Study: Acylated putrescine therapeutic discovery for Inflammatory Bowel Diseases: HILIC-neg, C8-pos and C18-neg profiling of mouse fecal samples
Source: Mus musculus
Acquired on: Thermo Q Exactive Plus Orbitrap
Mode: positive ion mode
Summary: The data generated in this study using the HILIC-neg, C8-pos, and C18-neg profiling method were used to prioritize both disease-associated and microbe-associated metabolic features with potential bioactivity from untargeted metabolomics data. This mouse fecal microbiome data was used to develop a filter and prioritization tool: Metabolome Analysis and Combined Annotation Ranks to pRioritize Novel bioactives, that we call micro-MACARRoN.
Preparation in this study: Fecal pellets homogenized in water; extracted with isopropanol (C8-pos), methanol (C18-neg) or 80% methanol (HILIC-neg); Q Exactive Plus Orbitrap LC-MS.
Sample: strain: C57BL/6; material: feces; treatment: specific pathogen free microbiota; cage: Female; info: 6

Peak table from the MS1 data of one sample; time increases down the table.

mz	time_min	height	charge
279.216	3.70	3.1e5	-
371.241	3.70	3.2e5	-
311.185	3.71	4.1e5	-
353.230	3.71	1.3e6	1
572.365	3.71	3.0e5	1
542.284	3.72	4.9e5	-
533.345	3.72	3.6e5	1
440.301	3.72	3.1e5	-
377.280	3.72	1.2e6	1
387.253	3.73	3.5e5	-
417.273	3.73	9.0e5	1
280.188	3.73	1.2e6	1
242.175	3.73	5.9e5	-
401.277	3.74	1.4e6	1
519.314	3.74	1.2e6	1
497.332	3.74	5.5e5	1
597.328	3.74	1.8e6	1
553.295	3.74	4.8e5	-
585.327	3.74	4.5e5	-
410.288	3.74	2.9e5	-
548.325	3.75	7.4e5	1
619.310	3.75	7.4e5	1
489.279	3.75	5.6e5	-
339.177	3.75	5.5e5	-
311.221	3.75	5.2e5	-
553.338	3.75	1.1e6	1
319.190	3.75	1.1e6	1
573.291	3.75	5.7e5	1
303.169	3.75	3.7e5	-
466.352	3.75	3.6e5	-
646.437	3.76	1.5e6	1
359.182	3.76	6.7e5	1
223.063	3.76	6.2e5	-
613.300	3.76	6.1e5	1
399.322	3.76	5.3e5	1
491.311	3.76	4.2e5	-
317.172	3.77	9.1e5	1
690.463	3.77	8.7e5	1
456.285	3.77	3.1e5	1
637.297	3.77	2.9e5	-
488.275	3.77	1.7e6	-
383.326	3.77	1.6e6	1
653.402	3.77	4.9e5	-
376.261	3.77	4.9e5	2
425.290	3.77	3.9e5	-
533.325	3.77	5.4e5	1
397.306	3.78	5.5e5	1
422.171	3.78	4.0e5	-
489.319	3.78	3.5e5	-
420.288	3.78	3.0e5	2
734.490	3.78	5.2e5	1
398.275	3.78	5.2e5	2
571.348	3.78	4.4e5	-
282.171	3.78	3.2e5	-
447.272	3.79	7.6e5	1
624.289	3.79	4.9e5	1
227.200	3.79	4.6e5	-
227.164	3.79	4.5e5	-
514.292	3.79	4.4e5	-
414.321	3.79	4.1e5	-
934.491	3.79	3.5e5	1
602.306	3.79	7.3e5	-
563.338	3.79	5.1e5	1
510.257	3.79	5.0e5	1
855.560	3.79	4.5e5	1
243.215	3.79	3.4e5	-
285.206	3.80	4.9e5	-
490.283	3.80	3.1e5	-
482.330	3.80	1.2e6	-
359.326	3.80	1.0e6	1
242.284	3.80	7.2e5	1
906.496	3.80	6.2e5	1
586.379	3.80	4.0e5	-
295.190	3.80	3.3e5	-
351.214	3.81	6.7e5	-
430.264	3.81	6.2e5	-
375.321	3.81	4.0e5	-
471.346	3.81	3.1e5	-
342.263	3.81	3.7e5	-
480.311	3.81	3.4e5	1
914.565	3.81	3.2e5	-
273.206	3.81	3.0e5	-
253.179	3.81	5.7e5	1
309.205	3.81	3.6e5	-
483.332	3.82	3.8e5	-
423.274	3.82	9.8e5	-
318.300	3.82	6.7e5	-
225.148	3.82	4.3e5	-
408.283	3.83	1.4e6	-
619.347	3.83	9.5e5	1
289.179	3.83	5.5e5	-
256.299	3.83	4.4e5	-
241.179	3.83	3.5e5	-
269.211	3.83	3.0e5	-
371.258	3.83	1.5e6	1
430.316	3.83	1.3e6	-
363.300	3.83	1.3e6	1
243.159	3.83	5.4e5	-
815.565	3.83	4.9e5	-
442.316	3.84	1.1e6	1
